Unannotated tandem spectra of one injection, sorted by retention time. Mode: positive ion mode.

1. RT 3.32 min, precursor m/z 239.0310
* 239.0314 -> 27
* 221.1555 -> 6
* 221.1178 -> 100
* 212.9367 -> 12
* 196.9742 -> 7
* 194.7782 -> 3
* 193.1227 -> 75
* 180.8952 -> 10
* 178.9628 -> 19
* 165.0546 -> 8
* 138.9675 -> 17
* 133.0857 -> 6
* 128.9540 -> 3
* 123.1139 -> 3
* 123.0817 -> 5
* 92.8703 -> 3

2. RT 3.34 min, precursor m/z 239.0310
* 222.1387 -> 7
* 221.0879 -> 100
* 203.1729 -> 3
* 197.9445 -> 2
* 195.2179 -> 3
* 193.0828 -> 3
* 177.1652 -> 5
* 133.0273 -> 11
* 111.0900 -> 3
* 89.0138 -> 2
* 88.0088 -> 49
* 72.0036 -> 38

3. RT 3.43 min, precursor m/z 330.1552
* 312.3534 -> 87
* 311.2376 -> 14
* 302.0846 -> 4
* 294.1659 -> 7
* 288.2551 -> 8
* 284.2509 -> 5
* 270.9057 -> 4
* 258.3061 -> 4
* 256.2402 -> 6
* 253.1100 -> 4
* 248.7919 -> 5
* 230.1600 -> 24
* 207.1571 -> 4
* 200.2120 -> 5
* 185.9651 -> 10
* 184.1857 -> 14
* 123.1349 -> 7
* 102.0141 -> 100

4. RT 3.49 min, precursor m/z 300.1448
* 291.7220 -> 3
* 283.1742 -> 29
* 282.3164 -> 100
* 272.0146 -> 3
* 268.2084 -> 6
* 265.3024 -> 6
* 263.9366 -> 7
* 258.1493 -> 7
* 255.1875 -> 8
* 244.0256 -> 3
* 240.2580 -> 8
* 199.0432 -> 4
* 195.1988 -> 4
* 194.0753 -> 78
* 164.1838 -> 8
* 162.0249 -> 4
* 149.1039 -> 8
* 138.0916 -> 3

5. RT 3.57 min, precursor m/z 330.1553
* 330.1563 -> 100
* 258.0983 -> 1
* 230.1387 -> 1
* 186.0585 -> 13
* 145.1046 -> 8

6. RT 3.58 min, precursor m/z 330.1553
* 313.3078 -> 34
* 312.2729 -> 100
* 303.0152 -> 5
* 298.2687 -> 4
* 294.3059 -> 6
* 289.1371 -> 15
* 288.3241 -> 4
* 276.2163 -> 4
* 270.2370 -> 10
* 257.0640 -> 9
* 254.1013 -> 7
* 252.0012 -> 4
* 249.1154 -> 4
* 230.1688 -> 13
* 217.2699 -> 7
* 186.1286 -> 8
* 179.0772 -> 6
* 164.1313 -> 4

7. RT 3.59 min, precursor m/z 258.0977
* 258.0984 -> 100
* 196.0054 -> 39
* 195.0133 -> 3
* 194.0099 -> 2
* 186.0583 -> 1
* 142.1593 -> 1

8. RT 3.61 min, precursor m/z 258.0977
* 241.0515 -> 18
* 240.1382 -> 100
* 231.1242 -> 11
* 230.1747 -> 7
* 223.0278 -> 6
* 216.9337 -> 6
* 216.2604 -> 9
* 212.1091 -> 3
* 196.9839 -> 7
* 196.0046 -> 54
* 193.9730 -> 7
* 184.1023 -> 7
* 171.0421 -> 10
* 170.1656 -> 8
* 142.1266 -> 4
* 134.0376 -> 4
* 126.1513 -> 4
* 88.0682 -> 5

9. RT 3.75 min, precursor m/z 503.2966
* 494.5739 -> 13
* 486.4391 -> 100
* 485.2701 -> 18
* 468.2982 -> 7
* 467.2977 -> 4
* 459.2509 -> 5
* 445.1185 -> 11
* 444.0600 -> 3
* 443.1312 -> 15
* 427.3528 -> 3
* 416.2024 -> 5
* 387.1798 -> 5
* 319.2459 -> 5
* 317.0356 -> 3
* 280.9828 -> 8
* 265.0317 -> 6
* 264.2512 -> 15
* 229.1732 -> 3

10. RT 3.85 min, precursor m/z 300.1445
* 283.1839 -> 57
* 282.1788 -> 100
* 273.2092 -> 6
* 272.2279 -> 11
* 264.2629 -> 3
* 243.1851 -> 9
* 242.1311 -> 14
* 241.0372 -> 3
* 240.1287 -> 3
* 231.0079 -> 5
* 228.1550 -> 5
* 223.1801 -> 2
* 219.9785 -> 3
* 213.0694 -> 2
* 198.2456 -> 4
* 165.1082 -> 3
* 106.1293 -> 6
* 102.1274 -> 3

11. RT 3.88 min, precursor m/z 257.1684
* 253.0454 -> 5
* 240.1165 -> 12
* 239.1521 -> 87
* 237.2320 -> 5
* 229.2336 -> 24
* 216.8158 -> 8
* 214.9871 -> 12
* 199.2067 -> 5
* 198.0063 -> 5
* 197.1938 -> 7
* 195.0804 -> 9
* 185.0766 -> 9
* 170.0956 -> 100
* 159.0547 -> 12
* 158.0721 -> 5
* 151.9453 -> 8
* 147.1311 -> 5
* 142.1118 -> 25

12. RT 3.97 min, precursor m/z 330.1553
* 313.3181 -> 22
* 295.2027 -> 23
* 294.2719 -> 30
* 286.2664 -> 19
* 272.1944 -> 15
* 270.1214 -> 16
* 257.2857 -> 33
* 254.0876 -> 100
* 253.1202 -> 84
* 252.2036 -> 43
* 250.7734 -> 16
* 241.2589 -> 18
* 213.1767 -> 13
* 187.0456 -> 15
* 186.0385 -> 25
* 184.2029 -> 14
* 175.1244 -> 12
* 145.0068 -> 21

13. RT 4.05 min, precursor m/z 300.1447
* 283.1330 -> 31
* 282.1525 -> 100
* 273.2785 -> 9
* 268.1174 -> 4
* 264.2960 -> 4
* 257.1824 -> 5
* 256.1969 -> 4
* 255.2570 -> 12
* 254.1660 -> 7
* 241.9841 -> 12
* 240.8792 -> 3
* 240.2029 -> 10
* 218.1663 -> 4
* 217.1080 -> 3
* 212.2319 -> 3
* 202.1660 -> 3
* 160.0268 -> 6
* 106.0892 -> 5

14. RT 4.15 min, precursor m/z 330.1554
* 313.2511 -> 65
* 312.2316 -> 77
* 311.2834 -> 50
* 302.3108 -> 11
* 298.2698 -> 20
* 295.3495 -> 15
* 288.2828 -> 24
* 286.1701 -> 28
* 272.8971 -> 22
* 272.0141 -> 16
* 267.2481 -> 22
* 257.1237 -> 100
* 255.2144 -> 31
* 249.2007 -> 13
* 211.0824 -> 17
* 186.0695 -> 45
* 163.1482 -> 20
* 145.1576 -> 28

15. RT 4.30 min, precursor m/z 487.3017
* 487.3058 -> 30
* 470.4164 -> 16
* 469.2843 -> 85
* 461.0043 -> 10
* 451.1180 -> 22
* 442.4099 -> 29
* 430.0840 -> 22
* 429.0960 -> 100
* 428.2386 -> 25
* 427.1414 -> 50
* 403.3654 -> 14
* 371.2289 -> 31
* 368.9538 -> 35
* 357.1770 -> 41
* 341.2202 -> 11
* 316.3877 -> 14
* 274.2320 -> 10
* 241.9524 -> 10

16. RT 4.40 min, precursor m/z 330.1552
* 313.2817 -> 39
* 312.2212 -> 100
* 311.3670 -> 45
* 300.1875 -> 13
* 294.6931 -> 19
* 288.8159 -> 22
* 272.9534 -> 23
* 271.0092 -> 21
* 270.1536 -> 17
* 258.0315 -> 19
* 257.1641 -> 44
* 244.1682 -> 14
* 230.1509 -> 23
* 186.1092 -> 34
* 171.0878 -> 12
* 163.1106 -> 13
* 158.1874 -> 12
* 73.0937 -> 14

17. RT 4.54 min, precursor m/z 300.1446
* 283.1796 -> 21
* 282.2743 -> 100
* 265.2111 -> 3
* 264.1844 -> 5
* 254.3213 -> 12
* 242.0278 -> 2
* 241.0290 -> 6
* 240.2354 -> 6
* 226.0919 -> 8
* 218.1877 -> 2
* 213.1627 -> 8
* 212.2597 -> 6
* 208.0340 -> 2
* 140.0504 -> 6
* 102.9521 -> 2
* 83.0881 -> 3

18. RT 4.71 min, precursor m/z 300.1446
* 291.8552 -> 4
* 283.3112 -> 10
* 282.2355 -> 100
* 273.2862 -> 11
* 268.2629 -> 4
* 265.2570 -> 3
* 264.3197 -> 7
* 259.0395 -> 3
* 258.2099 -> 7
* 255.2999 -> 7
* 254.1770 -> 29
* 244.1272 -> 5
* 243.1146 -> 3
* 241.1496 -> 4
* 230.2259 -> 4
* 215.1780 -> 7
* 213.1154 -> 7
* 83.1030 -> 3

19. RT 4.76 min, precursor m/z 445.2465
* 445.2451 -> 100
* 430.7637 -> 7
* 419.7341 -> 8
* 385.1773 -> 17
* 360.9110 -> 8
* 359.0300 -> 25
* 341.0166 -> 22
* 331.2954 -> 7
* 301.1485 -> 8
* 300.1464 -> 26
* 244.8071 -> 8
* 226.2280 -> 8
* 200.1267 -> 9
* 196.0343 -> 8
* 145.1052 -> 19
* 131.0503 -> 7
* 128.9532 -> 8
* 122.8339 -> 8

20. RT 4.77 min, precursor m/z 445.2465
* 436.7030 -> 28
* 429.2108 -> 100
* 428.3935 -> 27
* 427.2834 -> 24
* 426.4886 -> 5
* 418.9865 -> 4
* 410.0842 -> 4
* 409.1717 -> 6
* 403.3168 -> 9
* 401.3642 -> 7
* 399.2234 -> 6
* 387.1363 -> 19
* 386.2201 -> 6
* 385.2938 -> 11
* 363.1086 -> 6
* 358.7217 -> 6
* 341.1888 -> 5
* 329.1737 -> 5

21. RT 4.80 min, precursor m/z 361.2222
* 355.4128 -> 8
* 327.1608 -> 16
* 321.1066 -> 21
* 262.0438 -> 11
* 249.0243 -> 28
* 220.9701 -> 18
* 185.9537 -> 6
* 185.0810 -> 51
* 179.9664 -> 13
* 171.8631 -> 7
* 171.1266 -> 7
* 165.8326 -> 7
* 158.9786 -> 7
* 157.0144 -> 7
* 129.0184 -> 100
* 128.9543 -> 9

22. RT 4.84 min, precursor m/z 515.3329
* 506.0026 -> 40
* 498.3086 -> 25
* 497.3242 -> 92
* 496.1273 -> 20
* 480.1789 -> 25
* 479.3995 -> 68
* 473.0475 -> 18
* 468.4289 -> 22
* 459.3513 -> 98
* 457.1636 -> 100
* 456.1705 -> 20
* 455.0883 -> 89
* 441.4020 -> 18
* 429.2798 -> 28
* 417.2301 -> 17
* 357.2101 -> 46
* 329.2007 -> 28
* 303.3605 -> 27

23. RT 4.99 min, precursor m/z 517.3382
* 506.1685 -> 12
* 500.4554 -> 67
* 499.4296 -> 67
* 498.7624 -> 25
* 481.1634 -> 13
* 475.4538 -> 21
* 473.2729 -> 11
* 471.3980 -> 18
* 459.2124 -> 16
* 458.4158 -> 80
* 457.2074 -> 100
* 449.4221 -> 18
* 441.3739 -> 16
* 433.0652 -> 11
* 402.1778 -> 11
* 401.0899 -> 12
* 369.0897 -> 10
* 280.9057 -> 13

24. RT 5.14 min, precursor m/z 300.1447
* 292.0043 -> 7
* 283.2749 -> 40
* 282.2640 -> 100
* 272.2112 -> 7
* 258.1359 -> 13
* 256.1834 -> 9
* 255.1723 -> 11
* 254.2945 -> 23
* 243.0008 -> 5
* 241.9602 -> 4
* 240.3049 -> 11
* 239.2597 -> 5
* 237.9933 -> 5
* 229.1536 -> 7
* 213.1428 -> 11
* 172.2068 -> 6
* 170.1258 -> 6
* 133.0987 -> 14

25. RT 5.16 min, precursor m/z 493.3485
* 484.7124 -> 50
* 482.6928 -> 64
* 476.2714 -> 56
* 475.2576 -> 100
* 465.4687 -> 20
* 457.3723 -> 90
* 451.2632 -> 24
* 450.2927 -> 19
* 449.3851 -> 27
* 448.4352 -> 60
* 435.1979 -> 100
* 434.0801 -> 43
* 433.1805 -> 70
* 411.2769 -> 34
* 409.7106 -> 19
* 387.2845 -> 28
* 379.3323 -> 20
* 320.2447 -> 18

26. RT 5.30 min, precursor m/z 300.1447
* 284.1577 -> 4
* 283.3398 -> 17
* 282.3381 -> 100
* 268.3280 -> 13
* 257.2812 -> 8
* 244.1086 -> 3
* 242.7911 -> 3
* 230.1972 -> 5
* 212.1795 -> 2
* 188.1617 -> 7
* 120.8536 -> 3
* 115.1030 -> 3
* 106.0545 -> 4

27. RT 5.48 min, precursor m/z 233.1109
* 224.7458 -> 2
* 215.2593 -> 53
* 210.1346 -> 5
* 205.9412 -> 3
* 204.9243 -> 15
* 192.0698 -> 2
* 191.1451 -> 16
* 187.1630 -> 9
* 174.9855 -> 12
* 173.2118 -> 16
* 172.2007 -> 2
* 163.1676 -> 7
* 161.1396 -> 6
* 158.9044 -> 6
* 151.0746 -> 100
* 135.0605 -> 9
* 133.1633 -> 11
* 113.1457 -> 4

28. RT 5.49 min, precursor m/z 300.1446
* 284.2063 -> 3
* 283.2600 -> 47
* 282.2983 -> 100
* 268.2726 -> 9
* 264.1119 -> 6
* 258.2650 -> 12
* 255.2923 -> 8
* 244.9245 -> 4
* 240.1741 -> 6
* 239.0934 -> 8
* 238.1758 -> 4
* 212.2008 -> 4
* 172.1981 -> 4
* 169.1509 -> 3
* 158.1162 -> 3
* 133.0294 -> 4
* 108.0183 -> 3
* 105.0947 -> 5

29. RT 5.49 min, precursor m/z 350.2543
* 350.2542 -> 8
* 218.1575 -> 7
* 171.1202 -> 100
* 144.1205 -> 2
* 143.0890 -> 16
* 135.0839 -> 5
* 133.1045 -> 9
* 117.0731 -> 3
* 115.0939 -> 12

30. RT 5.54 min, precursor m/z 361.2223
* 320.0274 -> 10
* 249.0251 -> 30
* 244.0283 -> 5
* 238.0675 -> 6
* 231.0149 -> 15
* 220.9724 -> 11
* 185.0811 -> 49
* 162.1518 -> 5
* 129.0184 -> 100
* 128.9542 -> 10
* 95.0079 -> 5

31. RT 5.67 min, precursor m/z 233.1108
* 215.8922 -> 11
* 215.2704 -> 100
* 204.9148 -> 10
* 197.8427 -> 7
* 187.1875 -> 11
* 174.0482 -> 15
* 173.0258 -> 31
* 163.1842 -> 14
* 151.1684 -> 5
* 149.1880 -> 18

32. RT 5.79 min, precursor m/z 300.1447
* 283.2582 -> 23
* 282.3094 -> 100
* 273.3292 -> 3
* 272.3327 -> 4
* 268.3044 -> 10
* 258.2376 -> 7
* 257.1182 -> 8
* 255.2972 -> 8
* 243.0663 -> 5
* 242.0756 -> 4
* 238.2959 -> 4
* 214.9882 -> 3
* 200.2553 -> 3
* 190.1688 -> 4
* 189.0597 -> 3
* 172.1891 -> 5
* 161.0713 -> 2
* 89.0467 -> 3

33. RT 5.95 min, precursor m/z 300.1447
* 283.2210 -> 26
* 282.3299 -> 100
* 277.1030 -> 4
* 273.7087 -> 4
* 268.2885 -> 3
* 264.2147 -> 5
* 256.3078 -> 5
* 240.2769 -> 12
* 200.0942 -> 2
* 140.0976 -> 2
* 100.0220 -> 3

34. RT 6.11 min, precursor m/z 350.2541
* 350.2547 -> 9
* 218.1577 -> 7
* 171.1203 -> 100
* 144.1206 -> 2
* 143.0890 -> 17
* 135.0839 -> 5
* 133.1046 -> 9
* 117.0732 -> 3
* 115.0939 -> 13

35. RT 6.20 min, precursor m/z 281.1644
* 251.7912 -> 4
* 233.7394 -> 4
* 160.0669 -> 3
* 151.0281 -> 88
* 150.0269 -> 100
* 149.0236 -> 74
* 142.1849 -> 4
* 111.9890 -> 4
* 95.0851 -> 5

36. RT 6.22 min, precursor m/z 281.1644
* 263.2661 -> 8
* 245.2404 -> 2
* 207.9294 -> 4
* 207.1078 -> 100
* 206.1513 -> 47
* 205.0750 -> 24
* 150.9881 -> 12
* 149.9911 -> 10
* 149.0086 -> 8

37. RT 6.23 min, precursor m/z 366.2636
* 348.3857 -> 28
* 331.3546 -> 6
* 306.8183 -> 4
* 298.2552 -> 3
* 296.3370 -> 2
* 279.0583 -> 100
* 260.1066 -> 3
* 253.2322 -> 2
* 220.1217 -> 2
* 205.1038 -> 3
* 88.0785 -> 72

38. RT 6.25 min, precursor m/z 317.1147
* 256.9658 -> 100
* 248.9753 -> 43
* 206.1334 -> 43
* 185.9629 -> 40

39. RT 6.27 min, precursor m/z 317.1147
* 300.3309 -> 52
* 298.2124 -> 70
* 289.3532 -> 100
* 288.2283 -> 32
* 283.1793 -> 24
* 281.1968 -> 75
* 272.2771 -> 21
* 271.2511 -> 32
* 257.0970 -> 40
* 228.1675 -> 32
* 216.2383 -> 44
* 205.2249 -> 24
* 203.2473 -> 37
* 189.0770 -> 65
* 172.9741 -> 53
* 155.1464 -> 31
* 153.1299 -> 30
* 137.0813 -> 58

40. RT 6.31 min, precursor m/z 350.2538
* 350.2544 -> 8
* 218.1575 -> 7
* 171.1202 -> 100
* 144.1207 -> 2
* 143.0889 -> 16
* 135.0839 -> 5
* 133.1045 -> 9
* 117.0731 -> 3
* 115.0939 -> 13

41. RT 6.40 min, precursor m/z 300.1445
* 283.2253 -> 88
* 281.7296 -> 100
* 260.1663 -> 8
* 258.1031 -> 9
* 255.2875 -> 45
* 254.2403 -> 9
* 246.1537 -> 24
* 241.2350 -> 12
* 218.2280 -> 13
* 187.1539 -> 7
* 184.9056 -> 19
* 161.1608 -> 16
* 160.1740 -> 10
* 158.9237 -> 12
* 146.0911 -> 10
* 141.1838 -> 13
* 112.1378 -> 8
* 95.0302 -> 9

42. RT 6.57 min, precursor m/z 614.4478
* 598.3250 -> 2
* 597.4669 -> 100
* 596.8508 -> 12
* 359.2519 -> 2
* 227.1884 -> 31

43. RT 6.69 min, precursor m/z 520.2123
* 503.3868 -> 74
* 502.5104 -> 100
* 501.5810 -> 7
* 490.7940 -> 8
* 484.3051 -> 8
* 477.7817 -> 6
* 475.4504 -> 4
* 463.3273 -> 4
* 462.4245 -> 11
* 460.4270 -> 8
* 459.2942 -> 8
* 457.3585 -> 4
* 433.3419 -> 7
* 415.2647 -> 4
* 404.3238 -> 6
* 403.1307 -> 4
* 186.1126 -> 5
* 184.1001 -> 35

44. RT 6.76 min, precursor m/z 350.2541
* 350.2547 -> 9
* 218.1576 -> 7
* 171.1203 -> 100
* 143.0890 -> 17
* 135.0839 -> 5
* 133.1046 -> 10
* 117.0732 -> 3
* 115.0939 -> 15

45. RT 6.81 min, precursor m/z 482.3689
* 466.0178 -> 5
* 465.3840 -> 100
* 464.4642 -> 11
* 227.2118 -> 15
* 184.0606 -> 3

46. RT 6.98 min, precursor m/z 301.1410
* 301.1425 -> 100
* 245.0794 -> 1

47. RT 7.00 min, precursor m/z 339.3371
* 322.4011 -> 6
* 321.3940 -> 43
* 293.2562 -> 2
* 279.2040 -> 4
* 114.0729 -> 26
* 84.0998 -> 100

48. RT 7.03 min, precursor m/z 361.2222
* 337.9732 -> 5
* 301.0238 -> 4
* 289.7296 -> 7
* 283.3546 -> 4
* 283.3012 -> 5
* 249.0240 -> 35
* 235.1131 -> 5
* 231.0143 -> 10
* 220.9709 -> 7
* 196.8555 -> 5
* 185.0811 -> 66
* 175.8679 -> 5
* 157.0120 -> 6
* 139.0022 -> 9
* 129.0183 -> 100
* 128.9538 -> 8
* 119.0846 -> 4

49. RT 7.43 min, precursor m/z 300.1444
* 300.1450 -> 100
* 282.2797 -> 1

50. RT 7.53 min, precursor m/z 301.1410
* 301.1426 -> 100
* 245.0784 -> 1

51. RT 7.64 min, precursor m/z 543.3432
* 534.9697 -> 42
* 534.3204 -> 14
* 526.3943 -> 23
* 525.5811 -> 51
* 524.7957 -> 25
* 521.1735 -> 10
* 507.2757 -> 14
* 499.3868 -> 10
* 486.4153 -> 14
* 485.3582 -> 100
* 483.4138 -> 16
* 479.4426 -> 11
* 455.5313 -> 14
* 428.2694 -> 11
* 345.8957 -> 12
* 284.2352 -> 16
* 283.3130 -> 62
* 215.1425 -> 30

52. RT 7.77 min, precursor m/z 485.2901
* 467.3276 -> 7
* 359.2137 -> 13
* 351.1716 -> 33
* 335.1782 -> 11
* 333.1465 -> 15
* 315.1819 -> 5
* 303.2548 -> 3
* 291.2027 -> 4
* 285.1403 -> 4
* 279.1821 -> 3
* 243.1761 -> 4
* 187.0508 -> 6
* 169.0012 -> 14
* 153.1422 -> 4
* 151.0660 -> 4
* 146.9491 -> 15
* 139.0052 -> 4
* 133.0113 -> 100

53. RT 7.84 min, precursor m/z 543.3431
* 535.2883 -> 100
* 526.4719 -> 32
* 525.5041 -> 54
* 508.2610 -> 16
* 501.1763 -> 14
* 500.3903 -> 24
* 499.4880 -> 17
* 485.3031 -> 74
* 483.4242 -> 23
* 459.5290 -> 22
* 456.4855 -> 11
* 437.2544 -> 14
* 430.0396 -> 12
* 394.0538 -> 14
* 357.2667 -> 14
* 305.3438 -> 15
* 297.1568 -> 16
* 283.2105 -> 15

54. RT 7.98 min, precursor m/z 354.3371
* 337.3922 -> 27
* 336.3554 -> 100
* 318.2543 -> 4
* 312.2695 -> 5
* 311.3427 -> 4
* 309.2707 -> 5
* 297.0615 -> 5
* 295.2567 -> 15
* 294.1568 -> 8
* 280.2434 -> 6
* 267.1406 -> 5
* 266.2339 -> 5
* 239.1500 -> 4
* 220.2181 -> 4
* 175.0843 -> 12
* 173.0940 -> 8
* 172.2211 -> 4
* 147.1067 -> 4

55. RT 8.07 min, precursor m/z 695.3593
* 678.8757 -> 88
* 677.7570 -> 58
* 676.8810 -> 79
* 669.9473 -> 54
* 667.8067 -> 30
* 659.4943 -> 68
* 654.5909 -> 35
* 635.3914 -> 100
* 597.6712 -> 65
* 591.8997 -> 38
* 579.6160 -> 29
* 519.4371 -> 42
* 456.1718 -> 23
* 439.1833 -> 48
* 413.9401 -> 25
* 411.3278 -> 27
* 383.2243 -> 32
* 339.3689 -> 28

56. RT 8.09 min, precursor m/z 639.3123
* 584.0216 -> 5
* 583.2571 -> 100
* 582.3776 -> 69
* 581.5229 -> 11
* 527.2538 -> 4
* 526.2679 -> 3

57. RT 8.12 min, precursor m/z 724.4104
* 715.5178 -> 5
* 707.5739 -> 100
* 706.6910 -> 19
* 689.1443 -> 4
* 688.4204 -> 7
* 679.6387 -> 5
* 666.4532 -> 22
* 662.6694 -> 5
* 661.4749 -> 5
* 640.5809 -> 6
* 639.3166 -> 7
* 638.2836 -> 7
* 637.3678 -> 36
* 626.6278 -> 8
* 606.1201 -> 6
* 604.9627 -> 4
* 562.1284 -> 15
* 305.8850 -> 4

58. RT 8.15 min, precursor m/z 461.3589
* 452.3760 -> 13
* 444.4055 -> 36
* 443.3537 -> 100
* 425.2660 -> 19
* 416.2872 -> 7
* 403.3039 -> 14
* 401.2280 -> 28
* 345.1407 -> 21
* 344.2490 -> 8
* 343.2837 -> 9
* 321.2425 -> 37
* 307.2949 -> 27
* 303.0935 -> 27
* 302.3240 -> 7
* 289.1372 -> 62
* 155.1475 -> 9
* 141.0834 -> 34
* 99.0739 -> 15

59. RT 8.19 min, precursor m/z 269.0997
* 254.1058 -> 43
* 252.3195 -> 58
* 241.2778 -> 41
* 237.1435 -> 54
* 233.1201 -> 67
* 227.1613 -> 100
* 225.2272 -> 29
* 223.2696 -> 18
* 215.2632 -> 13
* 207.1060 -> 28
* 186.9420 -> 34
* 177.1176 -> 12
* 176.0793 -> 26
* 155.1510 -> 29
* 143.0128 -> 12
* 119.0390 -> 21
* 115.0174 -> 23

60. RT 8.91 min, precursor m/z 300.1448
* 285.1551 -> 3
* 283.2489 -> 17
* 282.3398 -> 100
* 272.1251 -> 4
* 263.1837 -> 9
* 258.3258 -> 5
* 256.0740 -> 6
* 246.2409 -> 5
* 241.0183 -> 4
* 240.1919 -> 13
* 226.1375 -> 18
* 213.0580 -> 3
* 191.0776 -> 2
* 181.1446 -> 4
* 100.1287 -> 2

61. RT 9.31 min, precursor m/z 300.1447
* 283.1473 -> 67
* 282.1997 -> 100
* 273.3170 -> 7
* 271.3405 -> 6
* 268.2748 -> 14
* 258.9917 -> 5
* 255.1773 -> 5
* 254.2789 -> 3
* 245.0952 -> 5
* 242.0907 -> 12
* 234.2948 -> 5
* 214.9240 -> 3
* 212.1678 -> 4
* 202.1062 -> 4
* 176.0623 -> 6
* 151.1667 -> 3
* 142.0553 -> 3
* 139.1620 -> 3

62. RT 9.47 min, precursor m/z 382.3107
* 365.3098 -> 21
* 364.2984 -> 46
* 363.4273 -> 23
* 346.8977 -> 8
* 338.3351 -> 8
* 335.1667 -> 5
* 327.1299 -> 11
* 323.3042 -> 10
* 322.2968 -> 13
* 321.3299 -> 5
* 301.3627 -> 13
* 300.2320 -> 100
* 287.3255 -> 8
* 267.9699 -> 4
* 255.2616 -> 6
* 251.2152 -> 4
* 173.2059 -> 12
* 159.0782 -> 6

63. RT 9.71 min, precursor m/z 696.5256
* 679.4598 -> 13
* 660.1682 -> 5
* 635.2355 -> 2
* 359.3260 -> 3
* 309.3480 -> 3
* 303.2717 -> 2
* 271.2304 -> 3
* 227.8538 -> 8
* 227.1659 -> 100
* 171.1203 -> 49

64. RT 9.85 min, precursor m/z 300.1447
* 293.1620 -> 3
* 283.1894 -> 36
* 282.1983 -> 100
* 274.1582 -> 2
* 273.3252 -> 12
* 265.2756 -> 3
* 259.2113 -> 5
* 258.2617 -> 16
* 245.2691 -> 5
* 242.2075 -> 13
* 241.1534 -> 4
* 240.0909 -> 7
* 226.2804 -> 9
* 216.1462 -> 3
* 182.0091 -> 4
* 152.0607 -> 2
* 106.0995 -> 10

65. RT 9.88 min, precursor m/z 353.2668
* 353.2668 -> 100
* 173.1168 -> 1
* 171.1205 -> 1

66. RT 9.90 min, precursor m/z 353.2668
* 336.2635 -> 30
* 335.2556 -> 100
* 334.3022 -> 30
* 317.3906 -> 11
* 295.0681 -> 16
* 293.3053 -> 19
* 279.2473 -> 18
* 267.3315 -> 11
* 251.2550 -> 11
* 227.1135 -> 11
* 220.0974 -> 59
* 219.1971 -> 57
* 218.2080 -> 32
* 173.9784 -> 17
* 173.0373 -> 80
* 172.1280 -> 28
* 171.1681 -> 33
* 145.1649 -> 12

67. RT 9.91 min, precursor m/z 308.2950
* 263.2041 -> 24
* 252.2754 -> 19
* 245.1820 -> 51
* 238.2319 -> 17
* 226.2108 -> 24
* 224.2306 -> 22
* 218.1376 -> 78
* 212.1521 -> 28
* 184.1432 -> 17
* 176.0771 -> 100
* 171.0588 -> 53
* 170.1613 -> 21
* 156.0847 -> 23
* 142.0685 -> 17
* 128.9943 -> 47
* 128.0496 -> 15
* 114.0497 -> 15
* 102.0256 -> 16

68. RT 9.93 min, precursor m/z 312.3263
* 303.2556 -> 15
* 295.2857 -> 18
* 294.2802 -> 100
* 270.2482 -> 11
* 266.3131 -> 10
* 257.2642 -> 62
* 255.1761 -> 14
* 243.1411 -> 11
* 225.1759 -> 7
* 198.1755 -> 8
* 196.9142 -> 6
* 183.2347 -> 11
* 174.1944 -> 8
* 109.0305 -> 12
* 95.0866 -> 17
* 83.0788 -> 11
* 81.0759 -> 15
* 69.0150 -> 17

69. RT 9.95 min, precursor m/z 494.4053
* 477.4525 -> 100
* 476.4720 -> 13
* 283.2618 -> 11

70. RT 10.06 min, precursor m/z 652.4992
* 635.5106 -> 11
* 634.7087 -> 3
* 594.5536 -> 3
* 359.2422 -> 2
* 227.9489 -> 4
* 227.1199 -> 100
* 171.0559 -> 50

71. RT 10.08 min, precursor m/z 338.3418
* 338.3456 -> 100
* 321.3383 -> 51
* 320.2659 -> 18
* 310.3300 -> 7
* 303.3318 -> 30
* 302.2706 -> 3
* 293.2879 -> 7
* 254.2878 -> 4
* 240.2359 -> 5
* 223.1943 -> 3
* 198.2327 -> 4
* 167.1308 -> 2
* 151.1111 -> 2
* 149.1666 -> 2
* 109.0757 -> 3
* 102.0843 -> 3
* 97.1248 -> 2
* 88.1045 -> 19

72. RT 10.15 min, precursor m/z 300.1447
* 284.2099 -> 7
* 283.3216 -> 100
* 281.7693 -> 43
* 270.2065 -> 3
* 254.2608 -> 5
* 245.2696 -> 4
* 243.1495 -> 8
* 241.2247 -> 14
* 240.0481 -> 45
* 234.2857 -> 5
* 213.0717 -> 5
* 205.1045 -> 10
* 199.2119 -> 6
* 184.9227 -> 10
* 169.1665 -> 4
* 168.1771 -> 10
* 106.0834 -> 10
* 80.9563 -> 13

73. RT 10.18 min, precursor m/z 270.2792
* 252.1449 -> 100
* 242.0925 -> 7
* 235.0822 -> 9
* 234.2629 -> 13
* 226.0911 -> 4
* 212.1021 -> 4
* 211.1635 -> 16
* 192.1000 -> 3
* 191.1705 -> 3
* 187.1953 -> 6
* 186.2269 -> 4
* 170.1078 -> 8
* 165.1141 -> 4
* 155.1890 -> 3
* 130.0326 -> 9
* 123.0421 -> 3
* 111.1198 -> 4
* 102.0969 -> 3

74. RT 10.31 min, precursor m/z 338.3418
* 321.3005 -> 100
* 320.3044 -> 34
* 303.3127 -> 44
* 302.0697 -> 4
* 297.1350 -> 3
* 282.3223 -> 6
* 280.8666 -> 6
* 278.1776 -> 5
* 268.2202 -> 8
* 256.2028 -> 3
* 251.1022 -> 7
* 239.0151 -> 4
* 226.2276 -> 7
* 222.9454 -> 5
* 184.1354 -> 8
* 135.1041 -> 3
* 97.0911 -> 3
* 88.0830 -> 25

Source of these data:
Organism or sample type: Homo sapiens
MS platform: LTQ Orbitrap Velos
Material: cultured cells (lipid extract)
Method: positive ion mode lipidomics, LC-MS/MS
Strain: HEK293T cell line
Genotype: empty vector control
Data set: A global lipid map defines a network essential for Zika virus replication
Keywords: lipidomics, Zika virus
Repository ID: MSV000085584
